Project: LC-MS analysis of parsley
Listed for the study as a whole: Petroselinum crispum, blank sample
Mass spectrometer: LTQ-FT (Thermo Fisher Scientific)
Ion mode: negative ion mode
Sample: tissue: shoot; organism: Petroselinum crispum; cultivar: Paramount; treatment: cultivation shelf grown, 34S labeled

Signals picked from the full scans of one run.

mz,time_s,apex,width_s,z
469.242,3103,2.4e4,15,1
517.348,3103,2.4e4,19,-
560.762,3103,2.4e4,22,-
527.235,3103,2.3e4,19,-
557.245,3105,1.1e5,17,1
691.151,3105,9.8e4,20,1
519.215,3105,8.5e4,20,1
964.837,3105,8.2e4,20,-
517.720,3105,7.8e4,22,-
562.076,3105,7.2e4,20,-
865.371,3105,7.2e4,15,1
962.256,3105,7.2e4,20,-
614.745,3105,7.0e4,22,-
562.956,3105,6.9e4,20,-
612.651,3105,6.5e4,22,-
967.432,3105,6.4e4,22,-
516.976,3105,6.3e4,22,-
1153.270,3105,5.9e4,13,1
677.028,3105,5.6e4,25,-
959.688,3105,5.4e4,19,-
561.199,3105,5.2e4,22,-
518.466,3105,4.3e4,20,-
673.226,3105,4.3e4,22,-
483.725,3105,3.7e4,22,-
518.840,3105,3.6e4,20,-
1348.942,3105,3.4e4,19,-
883.432,3105,3.3e4,15,1
717.203,3105,3.0e4,15,-
845.086,3105,3.0e4,17,-
1343.903,3105,2.9e4,16,-
671.968,3105,2.8e4,24,-
613.696,3105,2.8e4,25,-
1354.021,3105,2.7e4,22,-
507.208,3105,2.7e4,17,-
518.093,3105,2.6e4,24,-
520.718,3105,2.6e4,23,-
674.488,3105,2.6e4,19,-
614.180,3105,2.5e4,23,-
450.508,3105,2.4e4,20,-
847.456,3105,2.4e4,13,-
